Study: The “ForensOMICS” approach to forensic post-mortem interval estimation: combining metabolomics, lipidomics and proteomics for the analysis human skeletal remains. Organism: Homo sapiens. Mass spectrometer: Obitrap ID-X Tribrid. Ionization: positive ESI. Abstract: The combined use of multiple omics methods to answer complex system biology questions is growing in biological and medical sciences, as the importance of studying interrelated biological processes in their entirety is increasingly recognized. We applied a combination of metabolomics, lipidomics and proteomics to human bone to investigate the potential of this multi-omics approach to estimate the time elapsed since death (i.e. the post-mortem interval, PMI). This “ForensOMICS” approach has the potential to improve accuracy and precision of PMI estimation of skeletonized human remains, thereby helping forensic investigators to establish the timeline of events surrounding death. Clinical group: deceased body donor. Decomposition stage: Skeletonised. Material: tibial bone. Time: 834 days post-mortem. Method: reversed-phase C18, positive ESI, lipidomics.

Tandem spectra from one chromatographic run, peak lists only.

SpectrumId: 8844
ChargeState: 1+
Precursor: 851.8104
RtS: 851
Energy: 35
104.0230[1.6]
104.1019[1.2]
114.9333[1.4]
131.0116[1.6]
153.1446[1.8]
168.8939[1.7]
206.8483[2.8]
337.3535[2.1]
507.8111[2.7]
512.6573[2.3]
523.4879[2.5]
552.4999[3.1]
577.5181[3.9]
578.5219[3.3]
629.0264[2.5]
851.8110[100.0]
END

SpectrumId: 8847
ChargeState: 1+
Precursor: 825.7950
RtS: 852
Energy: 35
95.0855[0.6]
128.9013[0.7]
135.8189[0.7]
188.1582[0.8]
216.9749[0.8]
238.7465[0.9]
269.9116[1.1]
280.7940[1.0]
394.6588[1.0]
452.2815[0.9]
495.4609[1.7]
496.4622[1.5]
523.4885[1.3]
524.4938[4.0]
552.5066[1.6]
573.6060[1.3]
620.1115[1.0]
646.6589[1.1]
825.7952[100.0]
END

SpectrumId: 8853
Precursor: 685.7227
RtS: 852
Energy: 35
89.0595[5.2]
95.0851[2.1]
105.1171[2.0]
126.9533[2.2]
133.0854[2.5]
145.0214[2.2]
240.0636[2.1]
254.9111[2.0]
280.8575[2.3]
378.9634[2.4]
685.7219[100.0]
END

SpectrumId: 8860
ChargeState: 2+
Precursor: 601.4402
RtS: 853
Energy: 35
133.0858[23.9]
134.0894[6.1]
145.4572[6.0]
146.3750[5.1]
155.4535[4.8]
167.5492[4.7]
173.4599[100.0]
177.1120[16.3]
178.6200[5.5]
213.5106[5.8]
242.1612[6.3]
262.9224[8.5]
274.2041[6.2]
417.2607[9.2]
536.7482[6.2]
603.5743[6.6]
737.8888[6.9]
END

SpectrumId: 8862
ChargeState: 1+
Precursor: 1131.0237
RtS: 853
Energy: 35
108.9611[10.5]
109.1013[13.2]
184.7837[16.9]
231.7993[18.2]
318.2462[19.2]
387.7249[17.0]
396.6756[18.5]
575.5040[100.0]
577.5192[68.6]
601.5190[62.7]
603.5341[28.9]
868.7634[22.8]
914.8580[20.2]
END

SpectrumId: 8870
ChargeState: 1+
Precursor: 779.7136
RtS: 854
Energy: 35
87.0260[2.0]
95.0853[6.4]
97.1011[3.6]
103.0212[2.7]
109.1009[4.4]
123.1165[2.8]
172.8428[2.1]
285.2251[4.7]
297.2632[2.2]
313.2560[2.7]
352.0510[2.1]
448.3772[2.5]
463.0128[2.1]
473.5052[2.3]
477.4509[5.7]
495.4598[48.0]
505.4808[14.5]
523.4454[4.3]
523.4907[100.0]
541.1161[2.4]
579.2363[2.2]
683.0889[2.4]
761.7699[2.8]
779.7119[2.8]
END

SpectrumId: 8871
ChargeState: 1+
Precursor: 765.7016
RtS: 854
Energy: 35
85.0769[1.0]
85.0794[1.5]
85.9076[0.8]
92.9886[0.9]
108.9354[0.8]
128.0954[1.0]
138.1529[1.0]
384.3630[3.8]
746.2707[1.4]
765.7017[100.0]
END

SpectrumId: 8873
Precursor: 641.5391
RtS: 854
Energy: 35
89.0594[100.0]
91.9144[34.8]
133.0859[36.8]
177.1115[71.4]
366.6604[30.0]
474.7003[33.3]
589.5516[31.5]
624.5117[39.8]
END

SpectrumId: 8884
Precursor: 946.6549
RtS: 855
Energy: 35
119.9053[39.7]
133.0858[92.0]
176.2047[50.6]
225.1733[74.1]
229.1410[55.3]
241.2338[57.9]
656.0109[68.1]
675.6271[100.0]
829.7476[65.7]
END

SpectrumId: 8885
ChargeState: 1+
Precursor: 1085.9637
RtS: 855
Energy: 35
111.8548[8.8]
121.0953[9.7]
121.8697[11.0]
147.1171[12.5]
335.1371[17.6]
369.3523[100.0]
370.3555[54.4]
388.7322[15.3]
425.0257[13.6]
547.6395[14.1]
559.6618[14.7]
743.5614[17.9]
874.3300[16.6]
942.7382[15.9]
END

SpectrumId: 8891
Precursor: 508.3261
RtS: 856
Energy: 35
71.0855[57.1]
85.1012[59.4]
89.0596[100.0]
98.0462[31.5]
133.0858[90.8]
204.7741[34.8]
228.9456[32.9]
233.2449[35.4]
250.9003[36.3]
277.8603[36.9]
491.4311[68.9]
END

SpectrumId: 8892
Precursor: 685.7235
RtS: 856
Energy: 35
85.9526[5.1]
89.0598[8.8]
108.0984[7.1]
123.9032[6.1]
148.8852[4.9]
152.0588[4.6]
489.0139[5.3]
527.3167[5.1]
685.7218[100.0]
END

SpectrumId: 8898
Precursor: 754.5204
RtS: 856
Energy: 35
113.8845[53.7]
128.1277[55.3]
176.1351[66.0]
196.1197[72.7]
210.2584[80.6]
240.9784[70.6]
241.8015[74.0]
274.2024[80.3]
308.3369[75.3]
445.0356[99.3]
454.1229[100.0]
END

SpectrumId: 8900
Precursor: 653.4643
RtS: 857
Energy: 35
89.0596[83.1]
105.0697[100.0]
222.9792[86.1]
259.1695[85.8]
328.8726[61.2]
376.2601[66.4]
490.2769[66.4]
571.0103[71.0]
END

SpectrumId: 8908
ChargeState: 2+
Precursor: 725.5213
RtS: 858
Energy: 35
131.0704[5.9]
133.0858[25.9]
134.0894[5.9]
173.4613[100.0]
177.1121[14.7]
199.1250[5.9]
221.1387[5.8]
225.2755[6.1]
315.7934[5.6]
354.9487[6.0]
487.2777[5.6]
535.4830[6.5]
646.8527[6.2]
708.7382[52.3]
928.7708[6.2]
941.5099[6.9]
1239.8550[6.3]
1344.5210[6.8]
END

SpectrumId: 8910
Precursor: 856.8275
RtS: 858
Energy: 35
128.0445[2.0]
141.8799[2.5]
167.9249[2.4]
183.1209[2.5]
233.1559[2.6]
251.9550[2.8]
257.7491[3.0]
303.3685[2.7]
318.7870[3.4]
346.9330[3.4]
350.3869[2.9]
417.6894[2.8]
479.5036[4.3]
526.1613[3.1]
856.8260[100.0]
END

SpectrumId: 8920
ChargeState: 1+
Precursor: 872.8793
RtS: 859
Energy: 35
98.8950[45.4]
101.9132[41.9]
109.1371[53.7]
161.0063[72.0]
213.2042[75.7]
254.0891[81.0]
282.1844[78.2]
381.0806[100.0]
569.7453[95.0]
622.3747[87.6]
END

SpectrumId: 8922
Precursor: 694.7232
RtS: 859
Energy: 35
133.0858[1.7]
142.1771[1.4]
158.9448[1.3]
239.8851[1.5]
294.3273[1.5]
431.5247[1.3]
554.3624[1.5]
650.4099[1.5]
694.7222[100.0]
END

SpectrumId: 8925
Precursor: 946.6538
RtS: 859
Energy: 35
111.1513[55.1]
128.9567[70.0]
138.9995[69.4]
153.1954[74.0]
312.2633[88.0]
319.2073[85.9]
326.7433[96.5]
473.2277[94.9]
831.2256[100.0]
END

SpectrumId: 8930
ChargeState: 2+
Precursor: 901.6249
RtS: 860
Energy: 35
154.8538[4.8]
173.4607[100.0]
220.5835[5.0]
228.2718[5.2]
242.1556[5.3]
350.4789[6.0]
587.3123[6.1]
603.5340[91.3]
604.5427[6.8]
664.2891[6.7]
1073.0272[6.8]
END

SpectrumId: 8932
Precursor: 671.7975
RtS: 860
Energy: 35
85.1012[54.5]
87.0439[51.6]
89.0594[98.2]
97.8739[43.1]
133.0857[100.0]
450.2123[50.4]
548.7554[50.9]
621.3183[53.5]
END

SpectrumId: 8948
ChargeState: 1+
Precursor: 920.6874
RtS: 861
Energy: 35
105.0165[43.6]
113.8914[53.9]
115.0103[56.0]
133.0858[100.0]
174.0755[57.7]
205.2586[84.1]
233.8911[80.1]
313.0854[71.0]
333.6855[69.0]
614.4501[83.5]
675.9742[76.6]
END

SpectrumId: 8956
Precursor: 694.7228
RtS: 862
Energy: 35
84.0845[2.0]
89.0595[2.2]
89.1073[1.9]
120.0088[2.0]
205.8180[1.9]
218.9846[1.9]
244.0257[1.8]
260.8493[2.0]
308.0786[2.0]
327.2011[2.3]
411.2029[2.1]
694.7225[100.0]
END

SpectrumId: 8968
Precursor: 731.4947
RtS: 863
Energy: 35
89.0602[100.0]
104.9429[36.3]
133.0866[63.8]
177.1135[35.9]
280.1875[32.3]
336.9885[34.5]
340.3442[37.8]
414.1970[32.2]
445.0471[32.5]
464.5403[34.4]
578.9509[34.0]
586.5201[36.5]
END

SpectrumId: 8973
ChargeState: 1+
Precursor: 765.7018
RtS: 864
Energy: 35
85.0770[1.4]
85.0794[1.6]
102.9925[0.9]
104.9458[1.1]
120.8761[1.0]
143.1893[1.5]
147.9727[1.1]
162.9582[1.6]
202.8236[1.2]
252.1565[1.5]
261.3171[1.6]
384.3633[4.8]
577.3649[1.7]
586.8769[1.6]
765.7029[100.0]
END

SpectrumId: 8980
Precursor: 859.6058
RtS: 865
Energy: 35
103.9759[47.1]
103.9912[63.5]
198.2050[97.2]
284.7023[90.4]
384.0497[100.0]
END

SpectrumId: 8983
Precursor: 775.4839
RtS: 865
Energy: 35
89.0598[70.1]
99.0996[39.4]
104.0983[45.8]
111.0916[93.3]
112.0947[61.9]
163.0622[61.0]
173.0839[62.2]
173.0921[72.9]
177.1777[72.6]
229.9182[75.8]
328.3835[77.8]
333.2341[78.8]
385.9922[95.9]
389.8324[97.5]
475.3752[77.9]
528.6203[83.1]
563.0218[81.1]
632.0967[100.0]
644.0886[85.4]
718.2355[85.4]
760.7349[94.6]
END

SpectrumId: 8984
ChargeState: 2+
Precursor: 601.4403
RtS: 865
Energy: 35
121.6310[6.9]
133.0858[44.8]
134.0893[8.4]
139.6157[7.6]
166.4777[8.7]
173.4585[100.0]
173.4675[14.5]
177.1119[19.3]
201.7242[8.9]
263.2510[9.2]
285.9052[9.6]
289.6394[9.5]
417.2595[10.2]
536.8587[11.7]
603.4052[15.1]
632.5664[11.0]
1195.8481[12.0]
END

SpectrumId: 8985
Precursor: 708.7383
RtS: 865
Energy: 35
89.0602[3.0]
117.8978[1.5]
133.0868[4.0]
154.8039[1.6]
167.8803[1.4]
173.7993[1.9]
177.1123[1.5]
218.1618[1.4]
227.2021[4.2]
281.2298[1.7]
327.0811[9.3]
383.1447[15.1]
439.0109[1.7]
439.2076[25.3]
495.2704[57.5]
551.3334[21.7]
551.3724[1.8]
607.3962[27.8]
607.4413[1.7]
663.4592[39.3]
690.7179[1.6]
708.7439[100.0]
END

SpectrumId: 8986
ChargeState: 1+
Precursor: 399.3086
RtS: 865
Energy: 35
83.0685[11.0]
101.0595[17.4]
111.0440[12.8]
182.9973[11.8]
214.1445[10.3]
296.2946[18.6]
399.3085[100.0]
END

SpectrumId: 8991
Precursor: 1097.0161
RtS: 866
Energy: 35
106.0698[28.5]
109.1011[31.9]
119.8427[28.8]
121.1013[42.1]
133.0859[100.0]
163.1481[41.9]
177.1120[68.6]
199.1374[33.7]
206.9191[36.3]
376.0947[43.3]
382.4352[42.0]
580.8337[46.1]
900.5104[49.0]
END

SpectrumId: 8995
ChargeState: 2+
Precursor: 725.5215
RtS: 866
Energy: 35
126.5696[11.0]
132.8354[9.2]
133.0857[89.1]
134.0892[12.2]
147.9806[10.1]
148.2696[11.0]
173.4555[69.8]
173.4651[100.0]
177.1122[40.0]
197.1568[12.3]
239.1497[12.2]
265.1180[13.7]
370.3061[12.4]
450.3829[12.6]
463.0662[13.1]
487.1806[16.6]
727.0289[17.0]
852.5200[15.6]
1051.2994[16.1]
1229.3176[17.1]
END

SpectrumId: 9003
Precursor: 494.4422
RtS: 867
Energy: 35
70.9922[33.2]
88.0135[42.8]
89.0597[100.0]
99.8570[35.2]
101.0194[33.1]
128.0951[33.3]
133.0856[65.8]
283.2630[59.3]
402.6545[36.5]
421.3195[36.4]
482.1154[38.7]
END

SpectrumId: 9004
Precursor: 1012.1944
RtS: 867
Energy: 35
122.9438[64.1]
216.8926[80.7]
315.2032[100.0]
637.3823[95.5]
813.9826[90.6]
834.5280[86.1]
END

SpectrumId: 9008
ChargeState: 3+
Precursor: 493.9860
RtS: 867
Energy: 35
133.0859[11.0]
144.7863[8.2]
145.4083[8.4]
153.5179[8.8]
156.3519[10.6]
159.3147[10.8]
171.1539[9.1]
173.4495[14.2]
173.4552[17.6]
173.4632[100.0]
177.1122[12.0]
185.7789[8.8]
432.7492[14.4]
502.4009[13.5]
555.7230[11.5]
951.6851[13.1]
END

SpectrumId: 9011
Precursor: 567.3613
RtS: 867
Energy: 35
82.9369[40.1]
89.0596[100.0]
119.9056[40.5]
195.8290[38.4]
233.8623[42.3]
333.9318[39.5]
349.2980[40.3]
355.1793[49.8]
END

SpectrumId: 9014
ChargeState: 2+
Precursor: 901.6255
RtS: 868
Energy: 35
149.4466[5.5]
161.8720[6.5]
173.4536[19.0]
173.4632[100.0]
190.6613[7.6]
218.9530[7.8]
231.0710[8.0]
336.2829[7.4]
369.6634[7.4]
379.0059[7.0]
403.2900[7.3]
411.4629[8.1]
412.8830[7.0]
480.2156[8.5]
555.6581[8.3]
570.0746[7.8]
603.5338[85.5]
703.7792[8.0]
1475.8939[10.1]
END

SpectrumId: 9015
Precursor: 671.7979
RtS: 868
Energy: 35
89.0596[100.0]
124.1264[31.4]
133.0859[83.8]
212.1338[34.4]
241.2154[40.0]
277.2518[34.0]
314.3615[35.1]
340.1110[36.9]
515.3370[34.3]
590.1387[41.2]
624.1520[37.9]
636.5978[36.2]
END

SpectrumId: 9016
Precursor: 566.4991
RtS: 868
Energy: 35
78.0890[65.6]
89.0597[93.8]
145.0344[62.5]
166.9389[59.6]
311.2943[100.0]
349.2095[62.6]
407.2449[64.3]
522.0404[66.0]
END

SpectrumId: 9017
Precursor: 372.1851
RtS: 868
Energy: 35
73.0283[10.1]
79.0332[7.6]
89.0597[13.3]
98.9843[7.5]
106.0650[21.0]
129.0541[7.8]
133.0858[8.8]
147.0651[7.6]
160.1099[7.4]
184.9133[6.8]
201.0879[7.8]
255.0557[7.2]
319.1188[9.1]
324.7300[7.8]
372.1848[100.0]
END
